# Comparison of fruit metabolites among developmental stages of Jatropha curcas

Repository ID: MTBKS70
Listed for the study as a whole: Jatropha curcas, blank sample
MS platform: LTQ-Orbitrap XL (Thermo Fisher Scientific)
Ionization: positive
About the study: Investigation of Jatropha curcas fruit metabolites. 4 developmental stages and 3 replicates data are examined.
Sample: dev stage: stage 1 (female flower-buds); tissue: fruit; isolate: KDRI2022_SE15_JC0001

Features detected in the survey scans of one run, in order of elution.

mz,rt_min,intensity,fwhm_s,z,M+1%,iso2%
472.181,14.65,8.8e5,7,1,26,-
102.091,14.86,2.6e6,9,-,-,-
158.003,14.89,1.7e6,29,-,-,-
102.091,14.92,2.9e6,17,-,-,-
219.134,14.95,2.7e6,9,1,9,-
384.115,14.95,1.2e6,7,1,16,-
352.102,15.01,1.6e6,19,1,17,-
220.118,15.10,1.2e7,9,1,10,1
260.160,15.20,8.8e5,10,1,12,-
102.091,15.36,2.7e6,15,-,-,-
233.149,15.42,1.0e6,10,1,9,-
203.139,15.46,1.4e6,9,1,9,-
761.213,15.49,1.4e6,9,1,35,10
208.060,15.58,2.4e7,11,1,11,1
387.140,15.58,1.2e7,11,1,18,1
739.219,15.58,2.7e6,9,1,35,9
577.166,15.58,1.5e6,9,1,31,5
532.166,15.58,1.3e6,7,1,22,3
756.246,15.58,9.8e5,11,1,37,9
190.050,15.58,8.9e5,7,1,9,-
102.091,15.67,2.6e6,7,-,-,-
247.129,15.73,9.2e5,9,1,11,-
229.154,15.76,9.9e5,21,1,10,-
102.091,15.79,2.7e6,17,-,-,-
158.003,15.79,1.9e6,23,-,-,-
261.144,15.79,1.3e6,10,1,12,-
289.070,15.86,3.4e6,9,1,17,1
307.081,15.86,9.1e5,9,1,14,-
102.091,16.11,2.8e6,8,-,-,-
307.081,16.27,7.0e6,9,1,16,1
102.091,16.27,2.6e6,11,-,-,-
229.154,16.27,1.3e6,17,1,12,-
102.091,16.42,2.7e6,15,-,-,-
502.119,16.42,9.8e5,11,1,24,3
378.139,16.45,1.0e6,9,1,17,-
102.091,16.58,2.7e6,7,-,-,-
298.097,16.61,1.3e6,9,1,11,4
208.060,16.67,1.8e7,11,1,11,1
235.180,16.70,5.7e6,924,-,-,-
102.091,16.70,2.7e6,12,-,-,-
102.091,16.81,2.2e6,9,-,-,-
229.071,16.88,1.3e6,8,1,10,-
271.790,16.88,1.2e6,10,3,45,-
407.182,16.88,1.0e6,10,2,46,-
158.003,16.94,1.8e6,46,-,-,-
102.091,17.07,2.7e6,35,-,-,-
599.160,17.12,5.0e6,12,1,29,5
453.139,17.12,5.0e6,10,1,22,3
1013.271,17.12,4.3e6,10,1,56,20
581.150,17.12,2.7e6,12,1,30,4
200.092,17.12,2.3e6,8,1,10,-
135.102,17.15,1.5e6,8,1,6,-
205.097,17.23,6.2e7,8,1,12,-
188.071,17.23,9.9e6,8,1,12,-
803.251,17.23,2.5e6,8,1,41,11
231.170,17.23,1.3e6,8,1,11,-
409.187,17.23,9.6e5,7,1,23,-
689.182,17.31,1.1e6,8,1,32,7
315.071,17.37,3.0e6,9,1,12,1
502.119,17.37,2.6e6,9,1,23,3
467.081,17.37,1.1e6,9,1,23,-
485.092,17.37,8.7e5,9,1,19,-
380.091,17.46,8.8e5,9,1,17,-
579.149,17.49,7.7e6,9,1,33,5
331.102,17.49,5.1e6,9,1,15,1
102.091,17.49,2.6e6,16,-,-,-
1301.334,17.49,1.3e6,9,1,75,31
398.202,17.58,2.1e6,9,1,16,-
1258.156,17.58,9.9e5,11,1,54,22
725.207,17.61,8.1e6,9,1,41,10
163.096,17.67,1.1e6,10,1,6,-
522.124,17.70,3.3e6,8,1,25,4
342.176,17.70,1.9e6,10,1,14,3
352.102,17.70,1.7e6,8,1,18,-
102.091,17.77,2.6e6,19,-,-,-
611.160,17.77,1.1e6,8,1,33,3
312.165,18.00,1.5e6,10,1,13,-
522.123,18.03,3.2e6,10,1,24,3
102.091,18.03,2.8e6,12,-,-,-
158.003,18.10,1.5e6,46,-,-,-
398.201,18.10,1.0e6,10,1,16,-
102.091,18.14,2.6e6,10,-,-,-
583.165,18.26,1.1e7,15,1,28,6
565.155,18.29,3.4e6,15,1,28,4
725.207,18.29,1.7e6,10,1,41,9
579.149,18.34,2.3e6,10,1,33,8
344.134,18.39,1.3e6,8,1,16,-
983.063,18.42,1.1e6,11,1,44,11
467.118,18.47,9.6e6,15,1,25,3
449.107,18.50,6.2e6,13,1,22,2
867.213,18.50,2.5e6,10,1,53,16
339.107,18.53,1.0e7,10,1,17,1
147.044,18.53,2.6e6,10,1,9,-
951.073,18.53,1.3e6,11,1,42,14
102.091,18.56,2.4e6,8,-,-,-
481.061,18.56,1.1e6,13,1,20,3
102.091,18.61,2.5e6,7,-,-,-
307.092,18.67,6.0e6,10,1,16,1
102.091,18.67,2.3e6,10,-,-,-
611.160,18.67,1.1e6,12,1,28,-
406.164,18.75,5.3e6,31,1,18,4
371.145,18.75,3.3e6,13,1,18,1
158.003,18.75,1.2e6,22,-,-,-
192.065,18.78,5.0e6,13,1,11,1
355.102,18.80,2.4e6,8,1,17,-
336.107,18.83,9.1e5,10,1,16,-
997.079,18.89,1.2e6,13,1,46,15
307.092,18.92,5.0e6,10,1,16,1
581.150,18.99,2.5e7,12,1,29,6
102.091,18.99,2.5e6,17,-,-,-
291.086,19.07,2.7e7,9,1,15,1
419.134,19.20,9.5e5,9,1,18,-
890.308,19.20,9.0e5,9,1,49,15
437.144,19.23,4.3e7,9,1,24,4
873.281,19.23,4.1e6,9,1,49,16
285.097,19.23,2.0e6,9,1,13,-
467.082,19.32,5.5e6,8,1,24,3
654.130,19.32,1.4e6,8,1,29,6
102.091,19.40,2.7e6,25,-,-,-
970.115,19.43,3.2e6,17,1,47,15
289.142,19.43,1.1e6,9,2,29,-
783.067,19.46,1.8e7,14,1,38,11
102.091,19.55,2.5e6,10,-,-,-
425.274,19.58,1.1e6,9,1,21,-
1128.136,19.60,1.7e6,11,1,53,18
389.217,19.60,8.7e5,9,1,20,-
941.088,19.63,4.1e6,11,1,43,13
799.062,19.63,2.1e6,12,1,38,10
637.103,19.69,1.0e6,9,1,29,7
158.003,19.72,1.1e6,13,-,-,-
102.091,19.75,2.8e6,40,-,-,-
959.099,19.75,2.0e6,14,1,43,14
1146.147,19.75,1.2e6,13,1,48,18
657.166,19.87,5.4e6,9,1,33,6
565.155,19.93,4.9e7,10,1,29,6
1129.303,19.93,1.4e6,6,1,53,19
451.123,20.01,4.1e6,15,1,22,2
725.208,20.01,1.7e6,8,1,37,9
595.166,20.01,9.7e5,10,1,27,5
965.089,20.04,2.6e6,10,1,44,16
433.113,20.04,1.8e6,14,1,23,2
605.150,20.07,1.5e6,10,1,32,6
641.171,20.09,4.3e6,8,1,32,7
222.076,20.09,1.2e6,10,1,11,-
627.155,20.12,3.1e6,7,1,28,5
291.086,20.12,1.7e6,9,1,17,-
102.091,20.21,2.2e6,7,-,-,-
988.126,20.21,1.0e6,21,1,42,15
801.078,20.24,3.5e6,19,1,39,10
611.160,20.32,8.7e6,9,1,30,6
158.003,20.38,1.4e6,39,-,-,-
957.084,20.41,2.3e6,10,1,46,14
1144.132,20.41,1.4e6,10,1,51,19
102.091,20.47,2.2e6,8,-,-,-
412.218,20.50,2.0e6,8,1,19,1
449.107,20.58,7.3e7,11,1,24,5
102.091,20.58,2.5e6,18,-,-,-
158.003,20.68,1.6e6,13,-,-,-
102.091,20.71,2.5e6,8,-,-,-
783.067,20.71,1.3e6,15,1,38,11
579.149,20.77,2.1e6,8,1,33,5
302.207,20.80,1.5e6,8,1,15,-
158.003,20.80,1.4e6,21,-,-,-
102.091,20.83,2.6e6,13,-,-,-
1184.127,20.83,1.1e6,10,1,51,17
997.079,20.85,4.0e6,11,1,50,16
111.117,20.90,1.2e6,6,1,11,-
449.107,20.93,5.4e7,11,1,23,5
897.209,20.93,1.1e6,10,1,49,12
111.117,20.96,1.7e6,6,1,8,-
129.127,20.96,1.1e6,8,1,8,-
468.235,20.99,1.0e6,8,1,22,-
412.218,20.99,9.2e5,8,1,19,-
102.091,21.12,2.6e6,20,-,-,-
781.051,21.15,1.3e6,34,-,-,-
619.092,21.26,4.8e6,8,1,29,7
102.091,21.32,2.2e6,7,-,-,-
986.110,21.34,2.2e6,37,1,47,14
799.062,21.40,1.0e7,34,1,38,11
102.091,21.40,2.2e6,10,-,-,-
102.091,21.46,2.4e6,14,-,-,-
491.118,21.49,4.2e6,9,1,24,3
491.286,21.55,1.2e6,7,1,28,-
997.079,21.60,3.0e6,14,1,47,17
413.182,21.60,1.5e6,9,2,43,-
102.091,21.63,2.2e6,9,-,-,-
212.118,21.66,3.4e6,9,1,14,1
398.177,21.69,5.9e6,9,2,45,-
795.346,21.69,9.2e5,7,1,44,12
102.091,21.72,2.4e6,9,-,-,-
158.003,21.72,1.4e6,42,-,-,-
430.174,21.84,2.8e6,9,2,47,-
102.091,21.87,2.6e6,23,-,-,-
601.119,21.87,1.8e6,10,1,31,6
595.165,21.89,6.9e6,8,1,29,5
415.169,21.92,2.7e6,8,2,42,-
192.066,22.00,2.0e6,11,1,10,-
435.118,22.00,2.0e6,10,-,-,-
141.091,22.05,1.2e6,10,1,8,-
771.104,22.08,3.9e6,8,1,38,11
